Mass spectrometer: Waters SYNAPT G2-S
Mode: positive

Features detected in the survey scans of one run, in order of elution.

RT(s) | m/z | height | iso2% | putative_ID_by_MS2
426 | 257.175 | 2.0e4 | - |
426 | 433.255 | 2.4e3 | - |
429 | 261.110 | 2.9e4 | - |
438 | 506.303 | 2.9e3 | - |
438 | 594.354 | 1.8e3 | - |
441 | 250.178 | 9.4e4 | - |
441 | 277.141 | 2.4e3 | - |
441 | 259.093 | 2.0e3 | - |
446 | 288.290 | 8.9e5 | - |
446 | 244.264 | 2.9e5 | - |
446 | 579.352 | 4.0e3 | - |
446 | 601.363 | 3.2e3 | - |
450 | 304.284 | 2.3e4 | - |
450 | 270.279 | 6.8e3 | - |
450 | 268.263 | 5.8e3 | - |
450 | 289.177 | 1.9e3 | - |
455 | 302.269 | 1.2e5 | - | C17H36NO3+
455 | 167.994 | 2.4e4 | - |
455 | 261.013 | 1.9e4 | - |
455 | 286.274 | 1.7e4 | - | C17H36NO2+
455 | 271.188 | 8.8e3 | - |
455 | 273.146 | 2.8e3 | - |
455 | 652.901 | 2.0e3 | - |
462 | 413.265 | 1.9e3 | - |
467 | 275.162 | 5.4e3 | - |
470 | 316.321 | 8.7e5 | - |
470 | 272.295 | 7.1e4 | - |
470 | 447.271 | 6.1e3 | - |
470 | 469.285 | 5.5e3 | - |
470 | 491.298 | 5.2e3 | - |
470 | 513.310 | 3.5e3 | - |
470 | 115.964 | 3.4e3 | - |
470 | 674.412 | 1.8e3 | - |
475 | 332.315 | 8.9e3 | - |
475 | 403.247 | 4.8e3 | - |
475 | 345.203 | 3.4e3 | - |
475 | 630.888 | 2.9e3 | - |
475 | 141.983 | 2.8e3 | - |
479 | 330.300 | 4.1e4 | - |
479 | 520.319 | 1.7e4 | - |
479 | 542.332 | 1.4e4 | - |
479 | 564.345 | 9.9e3 | - |
479 | 586.358 | 7.4e3 | - |
479 | 139.988 | 6.6e3 | - |
479 | 608.371 | 6.1e3 | - |
479 | 301.176 | 4.8e3 | - |
479 | 703.431 | 4.2e3 | - |
479 | 506.296 | 3.8e3 | - |
479 | 233.152 | 3.3e3 | - |
479 | 300.326 | 2.4e3 | - |
479 | 539.854 | 2.1e3 | - |
479 | 491.626 | 2.1e3 | - |
479 | 359.219 | 1.9e3 | - |
479 | 333.204 | 1.7e3 | - |
484 | 454.280 | 2.0e4 | - |
484 | 476.294 | 1.9e4 | - |
484 | 498.306 | 1.5e4 | - |
484 | 637.894 | 9.8e3 | - |
484 | 659.906 | 7.6e3 | - |
484 | 681.417 | 6.3e3 | - |
484 | 612.901 | 5.3e3 | - |
484 | 623.371 | 4.5e3 | - |
484 | 539.991 | 4.0e3 | - |
484 | 461.942 | 3.8e3 | - |
484 | 569.342 | 2.8e3 | - |
484 | 656.929 | 2.5e3 | - |
484 | 667.395 | 2.0e3 | - |
484 | 555.332 | 1.9e3 | - |
487 | 571.354 | 3.3e4 | - |
487 | 593.365 | 2.5e4 | - |
487 | 615.380 | 2.2e4 | - |
487 | 732.448 | 8.7e3 | - |
487 | 510.640 | 7.8e3 | - |
487 | 495.964 | 7.4e3 | - |
487 | 568.876 | 6.5e3 | - |
487 | 590.889 | 5.4e3 | - |
487 | 525.315 | 5.0e3 | - |
487 | 582.374 | 3.3e3 | - |
487 | 754.965 | 3.2e3 | - |
487 | 776.479 | 3.2e3 | - |
491 | 527.327 | 4.4e4 | - |
491 | 549.339 | 3.7e4 | - |
491 | 666.413 | 2.5e4 | - |
491 | 688.426 | 1.9e4 | - |
491 | 710.440 | 1.2e4 | - |
491 | 466.614 | 1.1e4 | - |
491 | 481.290 | 8.7e3 | - |
491 | 535.315 | 7.3e3 | - |
491 | 559.336 | 7.1e3 | - |
491 | 513.303 | 5.6e3 | - |
491 | 574.348 | 5.5e3 | - |
491 | 685.950 | 4.9e3 | - |
491 | 588.687 | 4.7e3 | - |
491 | 100.957 | 3.8e3 | - |
491 | 275.162 | 2.9e3 | - |
491 | 675.405 | 1.8e3 | - |
496 | 543.326 | 7.9e4 | - |
496 | 622.387 | 4.9e4 | - |
496 | 483.302 | 4.2e4 | - |
496 | 505.312 | 4.0e4 | - |
496 | 644.400 | 3.1e4 | - |
496 | 515.312 | 1.5e4 | - |
496 | 529.987 | 1.1e4 | - |
496 | 761.474 | 1.1e4 | - |
496 | 620.410 | 8.1e3 | - |
496 | 544.661 | 8.0e3 | - |
496 | 491.289 | 7.5e3 | - |
496 | 652.391 | 6.6e3 | - |
496 | 783.987 | 6.5e3 | - |
496 | 655.421 | 4.3e3 | - |
496 | 622.709 | 4.3e3 | - |
496 | 170.097 | 3.2e3 | - |
496 | 769.468 | 3.0e3 | - |
500 | 578.361 | 7.4e4 | - |
500 | 259.167 | 6.2e4 | - |
500 | 600.374 | 5.7e4 | - |
500 | 717.447 | 2.5e4 | - |
500 | 564.340 | 2.0e4 | - |
500 | 485.962 | 1.8e4 | - |
500 | 500.636 | 1.7e4 | - |
500 | 739.460 | 1.5e4 | - |
500 | 575.883 | 1.5e4 | - |
500 | 608.365 | 1.4e4 | - |
500 | 471.620 | 1.3e4 | - |
500 | 578.684 | 1.1e4 | - |
500 | 567.369 | 9.2e3 | - |
500 | 714.969 | 8.7e3 | - |
500 | 589.384 | 7.9e3 | - |
500 | 593.695 | 7.2e3 | - |
500 | 611.395 | 5.6e3 | - |
500 | 608.036 | 5.6e3 | - |
500 | 606.380 | 3.3e3 | - |
500 | 584.348 | 3.2e3 | - |
500 | 671.408 | 3.1e3 | - |
500 | 124.965 | 2.8e3 | - |
500 | 577.361 | 2.6e3 | - |
500 | 505.964 | 2.5e3 | - |
500 | 833.585 | 2.3e3 | - |
500 | 252.163 | 1.9e3 | - |
505 | 494.323 | 4.1e5 | - |
505 | 534.335 | 7.8e4 | - |
505 | 512.323 | 7.4e4 | - |
505 | 651.408 | 7.3e4 | - |
505 | 556.349 | 6.5e4 | - |
505 | 516.305 | 5.1e4 | - |
505 | 673.421 | 4.7e4 | - |
505 | 695.434 | 3.5e4 | - |
505 | 534.659 | 2.2e4 | - |
505 | 670.944 | 1.4e4 | - |
505 | 790.495 | 1.3e4 | - |
505 | 549.669 | 1.3e4 | - |
505 | 564.010 | 1.1e4 | - |
505 | 612.707 | 8.5e3 | - |
505 | 627.383 | 7.1e3 | - |
505 | 812.508 | 6.8e3 | - |
505 | 642.056 | 5.1e3 | - |
505 | 834.517 | 4.0e3 | - |
505 | 683.417 | 3.0e3 | - |
505 | 554.997 | 2.9e3 | - |
505 | 618.037 | 2.8e3 | - |
505 | 303.195 | 2.6e3 | - |
505 | 230.150 | 2.1e3 | - |
505 | 798.984 | 1.9e3 | - |
509 | 607.382 | 9.5e4 | - |
509 | 629.395 | 7.8e4 | - |
509 | 724.456 | 3.8e4 | - |
509 | 746.468 | 3.0e4 | - |
509 | 604.904 | 2.1e4 | - |
509 | 519.984 | 2.0e4 | - |
509 | 768.481 | 1.8e4 | - |
509 | 596.387 | 1.5e4 | - |
509 | 583.357 | 1.5e4 | - |
509 | 637.384 | 1.4e4 | - |
509 | 598.031 | 1.2e4 | - |
509 | 743.990 | 9.2e3 | - |
509 | 584.025 | 8.2e3 | - |
509 | 661.404 | 4.3e3 | - |
509 | 506.309 | 3.9e3 | - |
509 | 829.511 | 2.9e3 | - |
509 | 727.440 | 2.7e3 | - |
509 | 595.366 | 2.5e3 | - |
514 | 568.339 | 2.5e6 | - | LPC 22:6, C30H50NO7P [M+H]+
514 | 563.357 | 9.3e4 | - |
514 | 585.369 | 7.9e4 | - |
514 | 680.430 | 7.5e4 | - |
514 | 702.442 | 5.6e4 | - |
514 | 550.329 | 3.7e4 | - |
514 | 571.349 | 2.9e4 | - |
514 | 554.007 | 1.8e4 | - |
514 | 539.331 | 1.7e4 | - |
514 | 819.516 | 1.4e4 | - |
514 | 568.682 | 1.3e4 | - |
514 | 710.432 | 1.2e4 | - |
514 | 841.529 | 8.6e3 | - |
514 | 632.056 | 6.9e3 | - |
514 | 646.730 | 6.0e3 | - |
514 | 145.122 | 4.6e3 | - |
514 | 785.486 | 3.1e3 | - |
514 | 639.391 | 3.0e3 | - |
514 | 708.454 | 2.3e3 | - |
514 | 208.137 | 1.9e3 | - |
517 | 520.339 | 6.0e6 | - | LPC 18:2, C26H50NO7P [M+H]+
517 | 542.321 | 8.2e5 | - | C26H50NO7P [M+Na]+
517 | 544.338 | 3.9e5 | - |
517 | 658.416 | 5.6e4 | - |
517 | 541.344 | 5.4e4 | - |
517 | 104.107 | 5.3e4 | - |
517 | 775.490 | 2.3e4 | - |
517 | 655.938 | 1.8e4 | - |
517 | 617.380 | 9.7e3 | - |
517 | 602.705 | 8.7e3 | - |
517 | 764.502 | 6.3e3 | - |
517 | 203.164 | 3.5e3 | - |
521 | 614.390 | 1.2e5 | - |
521 | 636.403 | 9.4e4 | - |
521 | 731.464 | 4.8e4 | - |
521 | 753.477 | 3.2e4 | - |
521 | 573.353 | 2.3e4 | - |
521 | 633.925 | 2.3e4 | - |
521 | 510.315 | 2.1e4 | - |
521 | 728.985 | 1.7e4 | - |
521 | 588.029 | 1.6e4 | - |
521 | 603.399 | 1.4e4 | - |
521 | 625.412 | 1.4e4 | - |
521 | 739.449 | 1.2e4 | - |
521 | 848.537 | 9.8e3 | - |
521 | 636.726 | 8.7e3 | - |
521 | 651.735 | 8.0e3 | - |
521 | 799.500 | 4.2e3 | - |
521 | 697.433 | 4.0e3 | - |
521 | 741.460 | 4.0e3 | - |
521 | 843.527 | 3.7e3 | - |
521 | 131.107 | 2.6e3 | - |
521 | 103.076 | 2.6e3 | - |
521 | 215.144 | 2.2e3 | - |
521 | 237.157 | 2.0e3 | - |
526 | 184.074 | 3.9e5 | - |
526 | 592.377 | 7.5e4 | - |
526 | 687.437 | 7.0e4 | - |
526 | 709.450 | 5.0e4 | - |
526 | 475.305 | 2.6e4 | - |
526 | 684.960 | 2.3e4 | - |
526 | 622.381 | 2.2e4 | - |
526 | 240.100 | 2.0e4 | - |
526 | 589.900 | 1.9e4 | - |
526 | 805.011 | 1.7e4 | - |
526 | 827.525 | 6.8e3 | - |
526 | 159.138 | 6.3e3 | - |
526 | 802.530 | 4.5e3 | - |
526 | 635.403 | 4.3e3 | - |
526 | 191.128 | 3.2e3 | - |
526 | 288.192 | 3.1e3 | - |
526 | 189.149 | 2.9e3 | - |
526 | 266.179 | 2.8e3 | - |
530 | 643.411 | 9.2e4 | - |
530 | 760.485 | 3.6e4 | - |
530 | 640.933 | 2.6e4 | - |
530 | 571.366 | 1.8e4 | - |
530 | 593.036 | 1.5e4 | - |
530 | 317.210 | 1.4e4 | - |
530 | 758.005 | 1.3e4 | - |
530 | 749.491 | 8.6e3 | - |
530 | 652.400 | 7.6e3 | - |
530 | 576.372 | 7.5e3 | - |
530 | 641.399 | 6.8e3 | - |
530 | 771.467 | 2.0e3 | - |
535 | 496.339 | 6.2e6 | - | LPC 16:0, C24H50NO7P [M+H]+
535 | 518.321 | 9.3e5 | - | C24H50NNaO7P+
535 | 478.328 | 1.8e5 | - |
535 | 104.107 | 7.3e4 | - |
535 | 738.471 | 3.3e4 | - |
535 | 610.405 | 1.2e4 | - |
539 | 599.385 | 8.7e4 | - |
539 | 694.445 | 6.9e4 | - |
539 | 621.398 | 5.6e4 | - |
539 | 716.458 | 3.9e4 | - |
539 | 691.967 | 2.3e4 | - |
539 | 789.506 | 2.3e4 | - |
539 | 526.840 | 1.7e4 | - |
539 | 618.921 | 1.5e4 | - |
539 | 702.432 | 1.4e4 | - |
539 | 713.980 | 1.4e4 | - |
539 | 627.394 | 5.9e3 | - |
539 | 608.375 | 5.8e3 | - |
539 | 675.417 | 5.0e3 | - |
539 | 790.574 | 4.0e3 | - |
544 | 522.354 | 7.9e5 | 4 | LPC 18:1, C26H52NO7P [M+H]+
544 | 544.336 | 1.1e5 | - |
544 | 650.419 | 8.2e4 | - |
544 | 672.432 | 6.1e4 | - |
544 | 577.372 | 5.8e4 | - |
544 | 555.359 | 5.5e4 | - |
544 | 745.479 | 4.2e4 | - |
544 | 767.492 | 2.7e4 | 16 |
544 | 647.941 | 2.4e4 | - |
544 | 658.407 | 1.6e4 | - |
544 | 680.421 | 1.4e4 | - |
544 | 753.467 | 1.1e4 | - |
544 | 765.517 | 9.4e3 | - |
544 | 669.412 | 3.7e3 | - |
544 | 147.102 | 3.1e3 | - |
544 | 205.144 | 2.3e3 | - |
547 | 628.406 | 6.6e4 | - |
547 | 723.466 | 4.4e4 | - |
547 | 510.354 | 3.9e4 | - |
547 | 818.525 | 1.6e4 | - |
547 | 731.455 | 1.2e4 | - |
547 | 637.394 | 9.9e3 | - |
547 | 631.395 | 8.0e3 | - |
547 | 725.470 | 5.3e3 | - |
551 | 771.486 | 4.3e5 | - |
551 | 815.512 | 4.1e5 | - |
551 | 727.459 | 1.6e5 | 10 |
551 | 766.530 | 9.6e4 | - |
551 | 701.453 | 4.2e4 | - |
551 | 773.491 | 4.1e4 | 26 |
551 | 679.440 | 3.9e4 | - |
551 | 590.383 | 2.0e4 | - |
551 | 796.514 | 1.8e4 | - |
551 | 775.003 | 1.6e4 | - |
551 | 837.553 | 1.0e4 | - |
551 | 587.370 | 8.6e3 | - |
551 | 744.552 | 8.1e3 | - |
551 | 772.018 | 7.8e3 | - |
551 | 763.508 | 6.0e3 | - |
551 | 688.431 | 4.1e3 | - |
556 | 639.407 | 1.1e6 | - |
556 | 507.328 | 5.6e5 | - |
556 | 596.384 | 5.3e5 | - |
556 | 552.358 | 4.4e5 | - |
556 | 683.432 | 3.1e5 | 8 |
556 | 655.380 | 3.1e5 | - |
556 | 634.451 | 2.5e5 | - |
556 | 699.407 | 1.0e5 | - |
556 | 678.477 | 6.9e4 | - |
556 | 657.427 | 3.4e4 | - |
556 | 752.486 | 2.1e4 | - |
556 | 764.520 | 1.2e4 | - |
556 | 642.415 | 9.4e3 | - |
556 | 133.086 | 8.6e3 | - |
556 | 750.007 | 7.4e3 | - |
556 | 177.112 | 6.5e3 | - |
560 | 463.302 | 3.4e5 | - |
560 | 419.276 | 2.0e5 | - |
560 | 635.413 | 3.4e4 | - |
560 | 701.558 | 2.6e4 | - |
560 | 730.473 | 2.5e4 | - |
560 | 825.531 | 1.1e4 | - |
560 | 666.418 | 6.8e3 | - |
560 | 723.541 | 5.7e3 | - |
565 | 808.583 | 1.0e5 | 12 |
565 | 184.074 | 6.9e4 | - |
565 | 697.447 | 5.9e4 | - |
565 | 686.446 | 2.5e4 | - |
565 | 781.502 | 1.4e4 | - |
565 | 803.519 | 1.3e4 | - |
565 | 786.500 | 1.2e4 | - |
565 | 716.448 | 1.0e4 | - |
565 | 699.454 | 8.5e3 | - |
565 | 655.420 | 8.1e3 | - |
565 | 621.389 | 7.8e3 | - |
565 | 811.510 | 7.6e3 | - |
569 | 395.366 | 4.5e4 | - |
569 | 664.432 | 2.4e4 | - |
569 | 478.323 | 1.8e4 | - |
569 | 759.493 | 1.5e4 | - |
569 | 742.476 | 1.4e4 | - |
569 | 694.433 | 9.8e3 | - |
569 | 767.480 | 8.6e3 | - |
569 | 167.994 | 7.2e3 | - |
569 | 755.475 | 7.0e3 | - |
569 | 689.428 | 6.7e3 | - |
569 | 756.551 | 6.5e3 | - |
569 | 726.468 | 6.1e3 | - |
569 | 777.483 | 5.7e3 | - |
569 | 704.450 | 5.6e3 | - |
569 | 834.597 | 5.3e3 | - |
569 | 784.504 | 5.0e3 | - |
569 | 808.503 | 4.9e3 | - |
569 | 745.556 | 3.8e3 | - |
569 | 749.462 | 3.7e3 | - |
569 | 776.475 | 3.5e3 | - |
574 | 524.370 | 1.1e6 | - | LPC 18:0, C26H54NO7P [M+H]+
574 | 782.568 | 7.5e5 | - |
574 | 546.351 | 3.8e5 | - | C26H54NNaO7P+
574 | 804.549 | 3.4e5 | 23 |
574 | 830.563 | 4.7e4 | 17 |
574 | 828.547 | 2.1e4 | - |
574 | 715.463 | 1.5e4 | - |
574 | 846.539 | 1.5e4 | - |
574 | 847.542 | 1.3e4 | - |
574 | 758.479 | 9.4e3 | - |
574 | 797.497 | 9.4e3 | - |
574 | 844.528 | 9.1e3 | - |
574 | 748.472 | 8.8e3 | - |
574 | 755.488 | 8.5e3 | - |
574 | 722.464 | 8.0e3 | - |
574 | 747.479 | 7.9e3 | - |
574 | 795.514 | 7.6e3 | - |
574 | 802.514 | 7.1e3 | - |
